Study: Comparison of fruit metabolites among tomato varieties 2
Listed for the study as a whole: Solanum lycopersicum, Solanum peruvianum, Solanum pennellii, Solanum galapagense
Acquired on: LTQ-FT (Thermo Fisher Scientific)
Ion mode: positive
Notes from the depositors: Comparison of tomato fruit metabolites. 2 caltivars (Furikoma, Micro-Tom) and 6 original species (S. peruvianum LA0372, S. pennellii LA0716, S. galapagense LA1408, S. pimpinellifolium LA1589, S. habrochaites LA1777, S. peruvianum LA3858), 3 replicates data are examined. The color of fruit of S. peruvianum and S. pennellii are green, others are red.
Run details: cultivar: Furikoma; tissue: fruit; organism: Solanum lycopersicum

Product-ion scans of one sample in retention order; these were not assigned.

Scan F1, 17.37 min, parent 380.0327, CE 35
HIGH (above 30% of base peak): 311.914.

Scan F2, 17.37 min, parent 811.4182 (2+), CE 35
HIGH (above 30% of base peak): 680.556, 737.023. MID (10-30%): 666.215, 679.933, 722.928, 736.336, 788.461, 1165.568. LOW (below 10%): 793.629, 1222.536.

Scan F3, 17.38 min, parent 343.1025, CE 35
HIGH (above 30% of base peak): 181.032, 275.155, 297.247, 325.187. MID (10-30%): 163.079, 243.757, 321.342, 334.369. LOW (below 10%): 299.054, 324.348.

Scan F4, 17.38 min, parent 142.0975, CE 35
HIGH (above 30% of base peak): 98.015, 115.102, 124.017. MID (10-30%): 113.942. LOW (below 10%): 60.031, 125.093.

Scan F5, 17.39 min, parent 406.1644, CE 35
HIGH (above 30% of base peak): 259.147. LOW (below 10%): 388.136.

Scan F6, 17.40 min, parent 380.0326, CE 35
HIGH (above 30% of base peak): 311.942.

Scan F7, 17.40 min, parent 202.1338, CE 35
HIGH (above 30% of base peak): 113.071, 156.086, 159.107, 173.990. MID (10-30%): 130.164, 132.142, 160.186, 174.916, 184.124, 185.066.

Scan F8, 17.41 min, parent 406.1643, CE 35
HIGH (above 30% of base peak): 259.173. LOW (below 10%): 388.143.

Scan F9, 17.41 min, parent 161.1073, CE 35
HIGH (above 30% of base peak): 144.112.

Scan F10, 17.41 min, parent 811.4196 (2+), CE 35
HIGH (above 30% of base peak): 680.400, 737.005. MID (10-30%): 666.461, 722.944, 736.366, 788.557, 793.672, 1165.476. LOW (below 10%): 1066.554, 1164.501.

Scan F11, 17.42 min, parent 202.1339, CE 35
HIGH (above 30% of base peak): 113.136, 130.048, 132.015, 156.205, 159.202, 167.185, 174.068. MID (10-30%): 124.032, 175.146, 185.064.

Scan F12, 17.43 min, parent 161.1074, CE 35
HIGH (above 30% of base peak): 144.088.

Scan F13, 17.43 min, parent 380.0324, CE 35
HIGH (above 30% of base peak): 311.965.

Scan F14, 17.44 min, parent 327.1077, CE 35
HIGH (above 30% of base peak): 133.115, 165.053, 250.981, 309.203. MID (10-30%): 162.982, 175.080, 281.084, 283.036, 284.040, 291.158.

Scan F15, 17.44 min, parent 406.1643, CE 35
HIGH (above 30% of base peak): 259.143. LOW (below 10%): 388.153.

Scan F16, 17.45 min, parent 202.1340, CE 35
HIGH (above 30% of base peak): 131.906, 156.030, 159.126, 160.154, 167.184, 174.113. MID (10-30%): 98.101, 113.081, 130.094, 175.068.

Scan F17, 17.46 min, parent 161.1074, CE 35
HIGH (above 30% of base peak): 144.104.

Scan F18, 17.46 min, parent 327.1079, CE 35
HIGH (above 30% of base peak): 250.961, 309.007. MID (10-30%): 133.156, 175.097, 233.168, 281.087, 283.984. LOW (below 10%): 176.955, 215.109, 269.221.

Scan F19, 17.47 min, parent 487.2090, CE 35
HIGH (above 30% of base peak): 144.100, 161.109. LOW (below 10%): 143.096.

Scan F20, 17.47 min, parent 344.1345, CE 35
HIGH (above 30% of base peak): 147.065, 165.074. MID (10-30%): 308.885. LOW (below 10%): 180.115, 182.019.

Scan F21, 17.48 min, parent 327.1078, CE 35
HIGH (above 30% of base peak): 133.162, 251.026, 309.153. MID (10-30%): 165.125, 283.071, 284.110. LOW (below 10%): 175.046, 177.076, 233.175, 281.096.

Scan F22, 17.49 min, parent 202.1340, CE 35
HIGH (above 30% of base peak): 113.140, 130.091, 132.041, 159.048, 160.135, 167.147, 174.064, 175.042, 183.986. MID (10-30%): 185.143.

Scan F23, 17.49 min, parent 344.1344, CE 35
HIGH (above 30% of base peak): 147.081, 165.099. MID (10-30%): 180.162, 308.939. LOW (below 10%): 181.936.

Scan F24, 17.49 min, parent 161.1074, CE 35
HIGH (above 30% of base peak): 144.136.

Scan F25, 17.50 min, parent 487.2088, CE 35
HIGH (above 30% of base peak): 144.157, 161.128. LOW (below 10%): 143.016.

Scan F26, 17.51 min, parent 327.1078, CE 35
HIGH (above 30% of base peak): 165.021, 250.995. MID (10-30%): 133.073, 175.093, 215.026, 270.277, 282.789, 284.134, 309.073. LOW (below 10%): 177.029.

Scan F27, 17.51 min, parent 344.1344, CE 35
HIGH (above 30% of base peak): 147.086, 165.056. MID (10-30%): 180.105, 182.027, 308.921. LOW (below 10%): 308.284.

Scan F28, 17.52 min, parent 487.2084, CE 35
HIGH (above 30% of base peak): 144.093, 161.099. MID (10-30%): 325.145.

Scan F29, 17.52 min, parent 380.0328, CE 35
HIGH (above 30% of base peak): 311.926.

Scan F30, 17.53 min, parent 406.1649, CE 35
HIGH (above 30% of base peak): 259.085. LOW (below 10%): 388.222.

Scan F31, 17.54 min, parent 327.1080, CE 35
HIGH (above 30% of base peak): 250.989, 309.196. MID (10-30%): 133.070, 165.071, 175.058, 215.111, 270.322, 281.135, 283.128, 284.207.

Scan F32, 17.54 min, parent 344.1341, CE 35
HIGH (above 30% of base peak): 147.067, 165.055. MID (10-30%): 180.048, 308.960. LOW (below 10%): 182.045, 308.350.

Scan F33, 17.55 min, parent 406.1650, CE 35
HIGH (above 30% of base peak): 259.139. LOW (below 10%): 388.148.

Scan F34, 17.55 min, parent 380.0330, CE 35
HIGH (above 30% of base peak): 311.958.

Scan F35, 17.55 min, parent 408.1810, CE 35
HIGH (above 30% of base peak): 262.133, 279.074. MID (10-30%): 162.075, 261.183. LOW (below 10%): 333.156, 390.187.

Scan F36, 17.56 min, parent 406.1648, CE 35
HIGH (above 30% of base peak): 259.135. LOW (below 10%): 388.137.

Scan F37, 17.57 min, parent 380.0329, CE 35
HIGH (above 30% of base peak): 311.922.

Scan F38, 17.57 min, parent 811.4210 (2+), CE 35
HIGH (above 30% of base peak): 680.333, 736.774. MID (10-30%): 666.346, 722.897, 737.413, 788.516, 1165.590. LOW (below 10%): 1066.539, 1164.701, 1222.542.

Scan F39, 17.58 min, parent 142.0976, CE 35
HIGH (above 30% of base peak): 97.993, 114.076, 124.111. MID (10-30%): 60.087, 100.015, 115.109, 125.100. LOW (below 10%): 85.927.

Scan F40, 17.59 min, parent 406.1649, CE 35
HIGH (above 30% of base peak): 259.139. LOW (below 10%): 277.123, 388.145.

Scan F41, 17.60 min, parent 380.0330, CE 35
HIGH (above 30% of base peak): 311.974.

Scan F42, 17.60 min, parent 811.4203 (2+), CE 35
HIGH (above 30% of base peak): 680.256, 736.949. MID (10-30%): 681.013, 788.613, 1165.494. LOW (below 10%): 666.240, 722.855, 794.004, 1066.437, 1164.553.

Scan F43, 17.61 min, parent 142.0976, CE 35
HIGH (above 30% of base peak): 98.035, 124.145. MID (10-30%): 114.134, 125.159. LOW (below 10%): 81.971, 85.103, 86.106, 101.086.

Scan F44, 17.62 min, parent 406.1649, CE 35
HIGH (above 30% of base peak): 259.119. LOW (below 10%): 277.034, 388.171.

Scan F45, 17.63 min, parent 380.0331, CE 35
HIGH (above 30% of base peak): 311.941.

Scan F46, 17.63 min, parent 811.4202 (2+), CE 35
HIGH (above 30% of base peak): 680.463, 736.947. MID (10-30%): 722.960, 788.280, 1165.520. LOW (below 10%): 666.263, 679.788, 789.041, 793.688, 1164.601.

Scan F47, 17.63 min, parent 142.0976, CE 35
HIGH (above 30% of base peak): 98.003, 124.119. MID (10-30%): 114.048. LOW (below 10%): 96.079, 115.082, 125.150.

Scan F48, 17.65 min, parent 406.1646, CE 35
HIGH (above 30% of base peak): 259.124. MID (10-30%): 388.145. LOW (below 10%): 277.078.

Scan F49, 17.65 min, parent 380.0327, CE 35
HIGH (above 30% of base peak): 311.950.

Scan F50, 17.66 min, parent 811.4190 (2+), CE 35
HIGH (above 30% of base peak): 680.208, 736.995. MID (10-30%): 666.194, 680.990, 722.754, 736.337, 788.321, 1165.474. LOW (below 10%): 793.581, 1066.398.

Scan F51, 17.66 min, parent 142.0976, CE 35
HIGH (above 30% of base peak): 98.043, 124.071. MID (10-30%): 114.138, 125.074. LOW (below 10%): 60.019, 70.041, 83.082, 85.890.

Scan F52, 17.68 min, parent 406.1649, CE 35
HIGH (above 30% of base peak): 259.161. MID (10-30%): 388.159. LOW (below 10%): 277.045.

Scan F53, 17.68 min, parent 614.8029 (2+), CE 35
HIGH (above 30% of base peak): 448.199, 449.246, 595.958, 597.079. MID (10-30%): 450.194, 453.380, 468.216, 525.150, 529.401, 599.186.

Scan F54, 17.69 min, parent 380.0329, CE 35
HIGH (above 30% of base peak): 311.914.

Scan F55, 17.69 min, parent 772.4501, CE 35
HIGH (above 30% of base peak): 754.397. MID (10-30%): 592.402.

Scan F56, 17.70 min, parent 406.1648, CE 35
HIGH (above 30% of base peak): 259.126. MID (10-30%): 388.143. LOW (below 10%): 277.075.

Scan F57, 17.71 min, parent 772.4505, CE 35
HIGH (above 30% of base peak): 754.475. MID (10-30%): 592.457.

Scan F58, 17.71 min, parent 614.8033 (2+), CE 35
HIGH (above 30% of base peak): 449.297, 596.151, 597.022. MID (10-30%): 308.190, 448.257, 450.270, 524.352, 525.249, 584.737, 594.530.

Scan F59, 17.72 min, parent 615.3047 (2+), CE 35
HIGH (above 30% of base peak): 597.242, 633.838. MID (10-30%): 347.171, 448.562, 453.039, 483.372, 548.824, 624.805, 709.532, 856.831.

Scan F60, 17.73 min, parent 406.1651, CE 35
HIGH (above 30% of base peak): 259.221. MID (10-30%): 388.093. LOW (below 10%): 277.087.

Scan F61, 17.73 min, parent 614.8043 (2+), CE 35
HIGH (above 30% of base peak): 233.218, 448.316, 449.267, 483.253, 493.201, 525.211, 596.089, 597.216. MID (10-30%): 347.205, 742.435.

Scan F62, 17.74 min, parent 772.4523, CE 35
HIGH (above 30% of base peak): 754.422. MID (10-30%): 592.401.

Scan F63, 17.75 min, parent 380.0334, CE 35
HIGH (above 30% of base peak): 311.931.

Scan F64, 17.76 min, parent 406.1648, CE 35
HIGH (above 30% of base peak): 259.107. MID (10-30%): 388.169. LOW (below 10%): 277.039, 313.103.

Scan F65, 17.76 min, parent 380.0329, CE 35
HIGH (above 30% of base peak): 311.923.

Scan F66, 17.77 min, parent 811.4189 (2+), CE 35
HIGH (above 30% of base peak): 680.255, 736.777, 737.456. MID (10-30%): 666.249, 680.976, 722.737, 788.546, 1165.549. LOW (below 10%): 1164.541, 1222.495.

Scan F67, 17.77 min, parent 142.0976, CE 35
HIGH (above 30% of base peak): 97.982, 124.103. MID (10-30%): 100.099, 114.036, 125.119. LOW (below 10%): 71.057, 96.126, 101.035, 133.058.

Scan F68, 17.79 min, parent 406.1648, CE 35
HIGH (above 30% of base peak): 259.164. MID (10-30%): 388.164. LOW (below 10%): 277.096.

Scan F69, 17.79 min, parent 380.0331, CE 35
HIGH (above 30% of base peak): 311.958.

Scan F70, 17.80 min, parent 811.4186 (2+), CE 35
HIGH (above 30% of base peak): 680.253, 736.958. MID (10-30%): 680.998, 723.023, 788.306, 1165.504. LOW (below 10%): 666.537, 737.908, 793.668, 1164.442.

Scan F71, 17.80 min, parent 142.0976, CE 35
HIGH (above 30% of base peak): 98.005, 124.133. MID (10-30%): 114.125, 125.124. LOW (below 10%): 85.926.

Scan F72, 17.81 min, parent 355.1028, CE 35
HIGH (above 30% of base peak): 163.047. LOW (below 10%): 145.127.

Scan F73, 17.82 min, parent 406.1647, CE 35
HIGH (above 30% of base peak): 259.080. MID (10-30%): 388.156. LOW (below 10%): 277.099.

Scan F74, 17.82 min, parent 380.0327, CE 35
HIGH (above 30% of base peak): 311.928.

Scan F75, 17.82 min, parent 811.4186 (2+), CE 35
HIGH (above 30% of base peak): 680.388, 736.985. MID (10-30%): 666.422, 722.852, 736.311, 788.299, 793.579, 1165.534. LOW (below 10%): 1164.513, 1222.517.

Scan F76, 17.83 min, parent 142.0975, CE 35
HIGH (above 30% of base peak): 97.937, 124.032. MID (10-30%): 60.006, 99.983, 114.095, 125.094. LOW (below 10%): 82.883, 95.120, 115.152, 133.046.

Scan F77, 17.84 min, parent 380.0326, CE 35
HIGH (above 30% of base peak): 311.931.

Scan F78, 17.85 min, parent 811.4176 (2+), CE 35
HIGH (above 30% of base peak): 680.320, 736.799, 737.452. MID (10-30%): 666.445, 681.149, 722.893, 788.356, 793.567, 1164.534, 1165.513.

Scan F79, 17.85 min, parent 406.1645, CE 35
HIGH (above 30% of base peak): 259.121. MID (10-30%): 388.111. LOW (below 10%): 277.128.

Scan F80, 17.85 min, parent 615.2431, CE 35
HIGH (above 30% of base peak): 347.117, 597.189. MID (10-30%): 233.140, 363.089, 434.111, 483.211, 598.157. LOW (below 10%): 269.220, 365.087, 383.138.

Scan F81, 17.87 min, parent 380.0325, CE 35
HIGH (above 30% of base peak): 311.956.

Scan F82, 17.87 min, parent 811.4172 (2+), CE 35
HIGH (above 30% of base peak): 680.224, 736.794, 737.488. MID (10-30%): 666.200, 680.975, 722.934, 788.536, 1165.537. LOW (below 10%): 793.998, 1164.446.

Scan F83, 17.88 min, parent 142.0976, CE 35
HIGH (above 30% of base peak): 97.963, 124.123. MID (10-30%): 60.037, 114.108, 125.034, 129.950. LOW (below 10%): 101.034, 110.082, 139.125.

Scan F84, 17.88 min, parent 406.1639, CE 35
HIGH (above 30% of base peak): 259.169. MID (10-30%): 388.211. LOW (below 10%): 277.177.

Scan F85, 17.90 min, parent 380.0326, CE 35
HIGH (above 30% of base peak): 311.980. LOW (below 10%): 311.365.

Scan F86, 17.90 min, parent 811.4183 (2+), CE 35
HIGH (above 30% of base peak): 680.205, 736.762. MID (10-30%): 666.230, 680.998, 722.737, 737.479, 788.516, 1165.542. LOW (below 10%): 793.675, 1222.521.

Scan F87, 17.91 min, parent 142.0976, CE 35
HIGH (above 30% of base peak): 97.933. MID (10-30%): 113.888, 125.116. LOW (below 10%): 96.095.

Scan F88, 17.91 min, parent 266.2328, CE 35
HIGH (above 30% of base peak): 202.009, 238.057. MID (10-30%): 249.199. LOW (below 10%): 119.077, 166.081, 167.018, 173.949, 203.141, 248.287, 256.980.

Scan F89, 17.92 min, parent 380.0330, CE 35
HIGH (above 30% of base peak): 311.896.

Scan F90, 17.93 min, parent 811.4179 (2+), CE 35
HIGH (above 30% of base peak): 680.275, 736.750, 737.479. MID (10-30%): 666.536, 681.143, 722.799, 788.621, 793.645, 1165.523. LOW (below 10%): 1164.544.

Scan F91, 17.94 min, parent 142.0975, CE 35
HIGH (above 30% of base peak): 98.108. MID (10-30%): 113.994, 121.000, 125.167, 133.175. LOW (below 10%): 97.132, 101.006, 112.876.

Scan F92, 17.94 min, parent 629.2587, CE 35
HIGH (above 30% of base peak): 585.093, 611.191. MID (10-30%): 247.142, 317.245, 361.199, 383.112, 448.131, 483.155, 567.191, 612.249.

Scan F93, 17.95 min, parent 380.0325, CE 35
HIGH (above 30% of base peak): 311.927.

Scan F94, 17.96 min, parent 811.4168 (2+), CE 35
HIGH (above 30% of base peak): 680.398, 737.059. MID (10-30%): 666.209, 723.119, 736.447, 788.463, 793.976, 1165.621. LOW (below 10%): 1066.557, 1164.483.

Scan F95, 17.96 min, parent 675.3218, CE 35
HIGH (above 30% of base peak): 429.062, 528.046. LOW (below 10%): 300.082, 657.218.

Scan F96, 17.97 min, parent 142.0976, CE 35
HIGH (above 30% of base peak): 97.973, 124.149. MID (10-30%): 121.017, 125.114. LOW (below 10%): 83.077, 111.957, 113.951.

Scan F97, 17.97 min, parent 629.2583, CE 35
HIGH (above 30% of base peak): 585.123, 611.136. MID (10-30%): 247.130, 269.130, 317.181, 361.092, 448.155, 483.218, 567.192, 612.177.

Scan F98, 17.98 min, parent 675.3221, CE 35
HIGH (above 30% of base peak): 429.121, 528.079. LOW (below 10%): 300.021, 562.154, 657.080.

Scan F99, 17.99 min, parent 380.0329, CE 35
HIGH (above 30% of base peak): 311.914.

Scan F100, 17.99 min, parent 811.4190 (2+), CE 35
HIGH (above 30% of base peak): 680.553, 736.991. MID (10-30%): 679.951, 722.915, 788.297, 1165.522. LOW (below 10%): 666.630, 789.063, 1164.561, 1222.494.

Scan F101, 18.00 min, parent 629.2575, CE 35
HIGH (above 30% of base peak): 585.193, 611.162. MID (10-30%): 203.234, 247.109, 317.192, 361.117, 483.205, 567.212, 612.133. LOW (below 10%): 448.094.

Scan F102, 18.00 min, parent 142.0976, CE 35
HIGH (above 30% of base peak): 97.977, 120.914. MID (10-30%): 59.976, 114.109, 125.090. LOW (below 10%): 69.999, 71.099, 96.112, 101.113.

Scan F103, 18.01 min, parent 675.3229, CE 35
HIGH (above 30% of base peak): 429.036, 528.086. LOW (below 10%): 299.956, 562.190, 657.038.

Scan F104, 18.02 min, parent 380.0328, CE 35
HIGH (above 30% of base peak): 311.937.

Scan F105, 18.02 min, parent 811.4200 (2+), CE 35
HIGH (above 30% of base peak): 680.240, 736.747, 737.475. MID (10-30%): 666.126, 681.000, 722.768, 788.547, 793.593, 1165.478. LOW (below 10%): 1222.523.

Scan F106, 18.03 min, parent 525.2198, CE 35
HIGH (above 30% of base peak): 357.258, 507.206. MID (10-30%): 347.953, 489.348, 508.152, 511.196. LOW (below 10%): 363.046, 444.178, 496.021, 513.211.

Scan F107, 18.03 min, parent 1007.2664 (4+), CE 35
HIGH (above 30% of base peak): 1173.944, 1174.575, 1224.766. MID (10-30%): 789.277, 839.691, 963.083, 970.155, 1200.707, 1224.158, 1274.018.

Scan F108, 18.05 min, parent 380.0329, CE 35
HIGH (above 30% of base peak): 311.874.

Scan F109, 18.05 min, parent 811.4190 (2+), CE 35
HIGH (above 30% of base peak): 680.645, 736.936. MID (10-30%): 679.961, 723.048, 788.303, 1165.536. LOW (below 10%): 666.477, 793.893, 1164.568, 1222.528.

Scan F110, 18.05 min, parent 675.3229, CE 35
HIGH (above 30% of base peak): 429.124, 528.093. LOW (below 10%): 562.205, 657.227.

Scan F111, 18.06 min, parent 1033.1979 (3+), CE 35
HIGH (above 30% of base peak): 1372.079, 1456.180. MID (10-30%): 839.666, 1336.528, 1846.353. LOW (below 10%): 790.377, 979.790, 1307.499, 1328.219, 1363.012.

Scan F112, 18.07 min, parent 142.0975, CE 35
HIGH (above 30% of base peak): 97.994, 124.115. MID (10-30%): 60.025, 100.085, 114.017. LOW (below 10%): 142.096.

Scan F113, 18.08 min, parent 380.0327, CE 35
HIGH (above 30% of base peak): 311.907.

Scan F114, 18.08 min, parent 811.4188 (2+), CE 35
HIGH (above 30% of base peak): 680.492, 736.763, 737.453. MID (10-30%): 666.236, 722.803, 788.545, 793.648, 1165.575. LOW (below 10%): 679.732, 1164.641.

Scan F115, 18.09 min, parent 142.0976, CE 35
HIGH (above 30% of base peak): 97.952, 124.064. MID (10-30%): 60.085, 96.031, 100.054, 114.118. LOW (below 10%): 71.057, 82.016, 100.973, 132.997.

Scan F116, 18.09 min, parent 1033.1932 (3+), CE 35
HIGH (above 30% of base peak): 626.094, 701.459, 710.024, 971.441, 1234.013, 1315.580, 1456.162. MID (10-30%): 707.852, 1419.874, 1660.524.

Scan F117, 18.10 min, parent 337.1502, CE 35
HIGH (above 30% of base peak): 319.148. MID (10-30%): 283.087. LOW (below 10%): 159.987, 277.185, 301.102, 302.318, 320.195.

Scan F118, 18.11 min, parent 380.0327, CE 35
HIGH (above 30% of base peak): 311.940.
